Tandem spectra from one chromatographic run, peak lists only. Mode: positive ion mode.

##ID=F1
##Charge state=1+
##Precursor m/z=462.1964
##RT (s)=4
#m/z (Th)	INTENSITY
155.0702	100.0
431.1899	50.4
99.0455	20.9
215.0949	18.7
173.0836	14.0
432.1947	11.7
111.0456	11.5
156.0759	9.9
129.0565	9.9
83.0506	8.4
243.1265	7.4
387.1682	5.6
140.0718	4.1
217.1092	3.3
113.0608	3.2
433.2069	3.1

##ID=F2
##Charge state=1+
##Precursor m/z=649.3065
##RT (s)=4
#m/z (Th)	INTENSITY
155.0702	100.0
217.1070	35.5
173.0834	23.2
649.3069	20.2
111.0457	13.1
156.0757	7.9
83.0505	7.8
389.1874	6.3
218.1142	5.8
127.0765	3.0

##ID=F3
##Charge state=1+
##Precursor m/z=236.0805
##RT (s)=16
#m/z (Th)	INTENSITY
213.9224	100.0
236.0804	51.1
155.0724	38.1
201.9256	24.3
203.9382	20.9
183.9121	20.2
169.9352	19.4
163.0278	19.0
231.9370	16.7
193.0974	14.9
173.0809	13.3
111.0457	12.1
219.9332	12.0
214.0891	10.1
214.9270	8.5
159.0696	6.6
217.1102	5.8
181.0394	4.4
181.0637	3.7
83.0505	3.5
90.9778	3.4
119.0031	3.3
185.9302	3.1

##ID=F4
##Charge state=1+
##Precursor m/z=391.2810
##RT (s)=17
#m/z (Th)	INTENSITY
149.0233	100.0
196.8778	62.2
289.2117	61.6
158.1174	36.7
174.8959	22.1
212.8516	13.1
127.0867	12.4
114.0929	11.9
167.0338	10.1
150.0267	9.0
126.0552	7.3
276.8436	7.2
336.7809	6.9
84.0449	4.4
155.0835	4.4
214.8498	4.0
294.8557	3.8
173.0577	3.1
312.8595	3.0
158.9241	3.0

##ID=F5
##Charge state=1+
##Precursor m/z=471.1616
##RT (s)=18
#m/z (Th)	INTENSITY
471.1623	100.0
212.8517	26.0
214.8501	11.5
196.8778	10.0
174.8959	7.1
127.0867	5.3
336.9478	5.0
198.8760	4.1
155.0815	3.8
289.2120	3.1
112.8973	2.9
316.7988	2.8
180.9066	2.4
320.8084	2.4
129.1025	2.2
158.1196	2.1
250.8080	2.0
304.8334	1.9
254.8627	1.9
338.8174	1.8
322.8442	1.7
439.2405	1.7
368.7368	1.4
261.9324	1.4
126.0565	1.4
244.1326	1.3
352.7619	1.2
336.7882	1.2
114.0928	1.2
114.8946	1.1
98.0615	1.1
418.7862	1.1
195.1156	1.1
176.1306	1.1
374.9114	1.0
298.8315	1.0

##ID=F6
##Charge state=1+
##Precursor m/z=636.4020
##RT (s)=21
#m/z (Th)	INTENSITY
289.2118	100.0
158.1175	87.1
114.0916	29.6
290.2151	17.4
159.1210	7.9
212.8517	7.2
112.8959	3.2

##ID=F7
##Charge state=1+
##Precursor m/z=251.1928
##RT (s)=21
#m/z (Th)	INTENSITY
251.1938	100.0
114.0915	21.5
110.0715	2.1
158.1174	1.7
115.0949	1.4
84.0813	1.4
112.8959	1.3
114.8932	1.3
209.0087	1.1
155.0700	0.7
235.1193	0.6

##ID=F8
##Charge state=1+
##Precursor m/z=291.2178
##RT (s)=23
#m/z (Th)	INTENSITY
159.1208	100.0
158.1174	83.5
114.0915	54.2
115.0948	36.2
291.2175	20.5
160.1226	16.9
116.0970	3.2

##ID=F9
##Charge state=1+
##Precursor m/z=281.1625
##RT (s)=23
#m/z (Th)	INTENSITY
245.1857	100.0
114.0916	53.0
158.1175	14.6
246.1890	14.1
115.0948	3.0

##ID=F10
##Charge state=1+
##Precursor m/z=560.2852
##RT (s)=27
#m/z (Th)	INTENSITY
110.0715	100.0
560.2823	64.5
285.1396	35.8
129.1023	25.6
84.0821	22.9
268.1075	18.9
267.1134	15.9
212.1182	13.5
166.0634	12.7
138.0566	12.1
257.1394	11.3
156.0768	10.7
244.1291	10.6
249.0976	9.7
413.2266	9.5
414.1836	9.3
127.0883	9.3
512.7836	9.0
432.1866	8.6
286.1435	8.2
126.0550	8.1
138.0679	7.7
204.0877	7.7
258.1484	7.7
212.8538	7.6
395.2185	7.5
155.0813	6.2
462.2162	5.5
276.1608	5.5
120.0824	5.4
221.1068	5.3
158.1196	5.2
136.0635	4.9
168.0678	4.7
239.1175	4.6
337.1556	4.5

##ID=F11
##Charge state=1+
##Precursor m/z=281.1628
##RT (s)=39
#m/z (Th)	INTENSITY
245.1857	100.0
114.0916	51.7
158.1175	13.9
246.1890	13.1
219.0763	4.4
84.0813	3.0

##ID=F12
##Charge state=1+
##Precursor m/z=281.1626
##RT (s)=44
#m/z (Th)	INTENSITY
245.1857	100.0
114.0916	51.3
246.1890	13.8
158.1174	12.5
219.0762	4.4
203.0223	3.8
115.0949	3.1

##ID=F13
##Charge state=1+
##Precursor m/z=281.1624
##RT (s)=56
#m/z (Th)	INTENSITY
245.1857	100.0
114.0915	48.2
158.1175	13.8
246.1890	12.5
219.0762	6.6
203.0226	4.4

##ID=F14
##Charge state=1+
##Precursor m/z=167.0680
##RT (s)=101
#m/z (Th)	INTENSITY
126.0914	100.0
167.0699	30.5
149.0709	19.3
84.9602	16.9
116.9664	15.3
139.9820	10.5
123.0933	8.9
127.0770	8.0
124.0773	5.8
121.0764	5.3
158.1176	4.5
120.0826	4.4
102.9707	4.2
120.9813	4.1
114.0929	3.4
150.0747	3.4
145.1115	3.2

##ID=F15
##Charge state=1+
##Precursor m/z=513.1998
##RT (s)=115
#m/z (Th)	INTENSITY
279.0812	100.0
257.0498	20.7
151.0341	18.3
280.0846	13.1
257.0987	12.3
259.0751	8.1
173.0185	5.6
385.0972	5.1
173.0808	4.8
253.0547	3.8
258.0514	3.7
187.0078	3.1

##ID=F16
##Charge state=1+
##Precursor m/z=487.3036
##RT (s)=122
#m/z (Th)	INTENSITY
158.1175	100.0
114.0916	41.1
487.3011	27.0
243.1224	15.2
155.0701	14.0
159.1212	9.0
127.0867	5.7
155.0815	3.9
83.0862	3.7
244.1259	3.5

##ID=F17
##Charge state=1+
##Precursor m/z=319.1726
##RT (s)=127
#m/z (Th)	INTENSITY
319.1725	100.0
303.1003	1.1
86.0970	0.8
232.0695	0.7
188.0802	0.7
191.0848	0.7
214.0618	0.6

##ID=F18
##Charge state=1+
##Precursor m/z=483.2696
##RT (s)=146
#m/z (Th)	INTENSITY
167.0813	100.0
83.0860	21.3
149.0708	13.3
249.1593	12.1
168.0849	9.7

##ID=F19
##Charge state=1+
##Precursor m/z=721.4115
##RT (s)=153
#m/z (Th)	INTENSITY
158.1174	100.0
114.0916	40.2
155.0702	29.9
721.4108	26.0
159.1209	8.8
173.0807	8.3
217.1069	5.1
111.0443	4.6
477.2321	4.3

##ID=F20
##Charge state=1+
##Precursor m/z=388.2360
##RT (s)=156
#m/z (Th)	INTENSITY
103.0757	100.0
147.1015	46.1
155.0701	37.2
135.0472	26.0
147.0471	16.4
173.0808	11.0
109.0318	8.6
217.1067	6.5
179.0732	6.3
95.0163	5.8
104.0791	5.8
191.0733	5.7
111.0444	5.1
140.0681	4.7
235.0993	4.5
353.1987	4.1
121.0317	3.9
148.1047	3.7
114.0916	3.4
165.0575	3.4
371.2078	3.0

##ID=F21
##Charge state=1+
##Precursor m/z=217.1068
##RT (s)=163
#m/z (Th)	INTENSITY
155.0701	100.0
173.0807	92.0
217.1068	69.7
111.0443	67.1
129.0546	16.5
83.0496	16.1
101.0600	15.4
89.0601	11.5
156.0735	10.7
174.0841	9.8
199.0963	9.6
112.0476	5.4
127.0754	4.9
85.0653	3.0

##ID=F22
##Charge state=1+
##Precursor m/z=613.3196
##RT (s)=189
#m/z (Th)	INTENSITY
613.3193	100.0
245.1861	2.5
240.0978	1.7
114.0916	1.2
183.0766	0.9
217.1100	0.7
155.0720	0.7
86.0978	0.6
116.0719	0.6
173.0832	0.5
353.1874	0.5
158.1195	0.5

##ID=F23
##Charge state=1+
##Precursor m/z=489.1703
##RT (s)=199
#m/z (Th)	INTENSITY
489.1689	100.0
251.0800	56.0
273.0642	21.6
361.1167	20.1
163.0277	13.9
252.0834	5.9
291.0748	5.4
362.1196	4.3
255.0539	3.8
145.0170	3.8
181.0383	3.0
317.0902	2.9
274.0675	2.8
207.0536	2.5

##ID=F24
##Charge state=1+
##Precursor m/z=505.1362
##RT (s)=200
#m/z (Th)	INTENSITY
377.0888	100.0
505.1360	92.0
289.0360	79.3
271.0258	62.2
178.9999	59.8
267.0521	37.6
288.0285	36.2
378.0917	20.9
245.0469	20.8
315.0519	16.9
123.0918	15.3
290.0387	12.9
355.0832	11.4
245.0104	10.3
167.1177	10.2
272.0289	9.4
306.0388	7.9
160.9890	7.6
116.9634	6.4
176.9843	6.2
227.0361	5.8
268.0552	5.3
134.9738	5.1
379.0918	4.9
291.0377	4.7
376.0816	4.3
333.0624	4.2
201.0205	4.1
273.0232	4.1
149.0709	4.0
180.0025	4.0
155.0702	3.8
307.0438	3.5
246.0500	3.4
175.0052	3.3
316.0554	3.3

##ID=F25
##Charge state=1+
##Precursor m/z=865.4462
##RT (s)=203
#m/z (Th)	INTENSITY
315.1447	100.0
123.0918	97.7
167.0814	55.7
397.2231	27.5
316.1478	19.1
149.0709	15.8
398.2263	7.6
124.0954	6.6
168.0851	4.7
83.0861	3.9
415.2332	3.3

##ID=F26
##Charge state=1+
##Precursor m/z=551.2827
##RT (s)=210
#m/z (Th)	INTENSITY
551.2823	100.0

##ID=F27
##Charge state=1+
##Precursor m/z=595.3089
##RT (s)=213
#m/z (Th)	INTENSITY
595.3088	100.0
553.2714	0.5

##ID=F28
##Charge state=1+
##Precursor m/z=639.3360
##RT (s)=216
#m/z (Th)	INTENSITY
639.3348	100.0
331.1258	1.1

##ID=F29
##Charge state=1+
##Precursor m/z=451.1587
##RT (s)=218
#m/z (Th)	INTENSITY
451.1583	100.0
155.0701	31.1
114.0915	29.6
217.1068	21.7
173.0807	21.3
219.0762	11.1
111.0443	8.7
433.2066	8.2
261.1330	4.7
434.2097	3.5
129.0546	3.1
177.1271	2.9
229.1545	2.6
156.0737	2.5
405.2748	2.3
218.1103	2.2
83.0496	2.2
115.0949	2.0
389.1808	2.0
174.0842	1.9
101.0600	1.9
249.1481	1.9
247.1649	1.7
158.1174	1.7
407.1676	1.7
199.0960	1.6
237.0867	1.5
89.0602	1.4
175.0862	1.4
127.0754	1.1
100.0759	1.1
175.0502	1.0

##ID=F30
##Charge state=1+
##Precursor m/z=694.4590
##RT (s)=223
#m/z (Th)	INTENSITY
103.0757	100.0
147.1014	46.0
219.0762	18.1
89.0602	13.4
133.0859	8.9
104.0790	6.2
117.0912	3.6
177.1122	3.2
87.0444	3.1

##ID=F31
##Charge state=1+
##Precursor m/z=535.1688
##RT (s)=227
#m/z (Th)	INTENSITY
535.1688	100.0
89.0603	2.6
103.0757	2.5
133.0860	1.8
158.1195	1.0
114.0916	1.0
155.0719	0.7
173.0826	0.7
147.1033	0.7
149.0727	0.6
217.1097	0.5

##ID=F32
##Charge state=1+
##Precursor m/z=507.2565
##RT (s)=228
#m/z (Th)	INTENSITY
507.2566	100.0
491.3122	0.7

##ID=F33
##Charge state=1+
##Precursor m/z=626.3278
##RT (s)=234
#m/z (Th)	INTENSITY
155.0701	100.0
581.2701	98.2
259.1075	86.9
582.2729	39.8
173.0806	26.0
111.0442	19.6
193.0970	18.5
303.1335	18.4
231.1124	17.9
217.1069	17.2
260.1108	15.6
475.2062	13.6
149.0709	12.6
365.1707	12.0
433.2057	11.8
213.1022	11.1
156.0734	9.3
563.2578	9.2
241.0967	8.8
175.0502	8.3
537.2432	7.6
261.1339	7.1
175.0865	6.2
285.1235	5.9
583.2755	5.9
83.0505	5.4
519.2318	5.4
215.1174	5.2
259.0819	4.9
347.1605	4.8
129.0547	4.8
476.2115	4.6
304.1423	3.8
581.1821	3.6
434.2183	3.5
389.1859	3.5

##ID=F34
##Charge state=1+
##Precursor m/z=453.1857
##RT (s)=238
#m/z (Th)	INTENSITY
219.0762	100.0
155.0701	57.6
173.0808	33.7
217.1069	27.4
261.1329	16.9
111.0443	14.3
220.0795	13.8
237.0867	11.8
175.0501	7.6
453.1847	7.1
281.1130	6.9
156.0735	6.8
83.0496	6.0
129.0547	5.5
325.1388	5.2
218.1102	4.9
175.0861	4.0
263.1024	3.9
174.0841	3.9
435.1690	3.5
193.0968	3.4
127.0754	3.1
89.0601	3.0

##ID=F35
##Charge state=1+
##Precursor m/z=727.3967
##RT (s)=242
#m/z (Th)	INTENSITY
727.3874	100.0
149.0709	0.9
155.0699	0.6
123.0919	0.5

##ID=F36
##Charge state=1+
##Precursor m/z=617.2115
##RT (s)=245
#m/z (Th)	INTENSITY
617.2115	100.0
251.0798	91.6
273.0641	54.6
489.1639	47.7
361.1165	31.7
163.0276	21.2
291.0747	17.4
490.1671	12.9
252.0832	9.4
103.0756	7.2
255.0535	6.6
274.0675	6.6
181.0382	5.5
362.1199	4.9
339.1109	4.8
317.0901	4.6
145.0167	3.6
207.0539	3.4
229.0745	2.9

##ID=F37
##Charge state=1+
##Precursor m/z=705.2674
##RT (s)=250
#m/z (Th)	INTENSITY
705.2671	100.0
251.0799	72.5
273.0641	43.5
361.1166	32.9
163.0276	17.6
291.0746	13.5
252.0836	6.1
362.1195	5.6
255.0534	5.5
274.0675	5.4
489.1643	5.2
317.0902	5.0
181.0381	4.9
471.1530	3.5
103.0757	3.4
158.1172	3.0
145.0165	2.4
155.0700	2.3

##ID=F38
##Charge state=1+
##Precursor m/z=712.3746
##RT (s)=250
#m/z (Th)	INTENSITY
155.0702	100.0
217.1069	49.5
173.0808	44.7
433.2066	30.4
261.1331	16.9
111.0443	16.3
156.0737	14.8
389.1803	13.8
649.3059	10.5
434.2103	8.6
218.1101	7.6
129.0547	6.4
83.0497	6.0
174.0843	5.8
390.1840	4.8
605.2802	4.4
650.3093	4.2
259.0754	4.2
477.2331	4.0
262.1368	3.9
127.0754	3.5
199.0965	3.4
101.0601	3.4
345.1541	3.0

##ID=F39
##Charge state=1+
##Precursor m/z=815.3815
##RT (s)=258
#m/z (Th)	INTENSITY
155.0702	100.0
173.0808	52.1
217.1069	49.8
259.1075	34.8
193.0970	27.2
433.2066	25.2
365.1703	24.8
149.0709	22.3
111.0443	20.2
213.1021	14.4
389.1803	11.3
261.1333	9.9
156.0735	8.5
581.2702	8.2
129.0548	6.3
215.1177	6.1
175.0499	6.0
175.0867	5.9
260.1104	5.9
649.3073	5.8
434.2097	5.8
303.1332	5.5
83.0497	5.4
231.1123	4.9
218.1104	4.7
366.1733	4.5
321.1437	3.8
255.1338	3.8
174.0840	3.8
797.3641	3.5
241.0968	3.4
194.1007	3.3
345.1544	3.1
89.0603	3.0

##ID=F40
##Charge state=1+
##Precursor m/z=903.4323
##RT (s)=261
#m/z (Th)	INTENSITY
155.0701	100.0
217.1067	38.4
259.1073	28.8
173.0807	28.6
193.0969	23.2
149.0708	19.8
433.2064	18.4
111.0442	17.2
365.1701	15.8
213.1019	11.8
261.1330	10.1
156.0735	9.3
649.3055	8.6
83.0496	6.2
175.0867	5.9
175.0502	5.6
581.2697	5.3
129.0546	5.2
389.1797	4.9
215.1177	4.7
434.2097	4.7
260.1105	4.7
303.1335	4.6
127.0753	3.9
231.1123	3.9
218.1100	3.9
650.3091	3.5
366.1737	3.3
199.0963	3.2
255.1333	3.2
477.2331	3.1

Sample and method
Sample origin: Homo sapiens
Acquired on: Q Exactive
Study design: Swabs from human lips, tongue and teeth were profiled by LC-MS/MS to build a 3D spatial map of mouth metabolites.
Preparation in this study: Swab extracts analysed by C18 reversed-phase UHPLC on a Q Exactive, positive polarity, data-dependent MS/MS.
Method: C18 RP-UHPLC, Q Exactive, positive mode
Material: mouth swab
Study: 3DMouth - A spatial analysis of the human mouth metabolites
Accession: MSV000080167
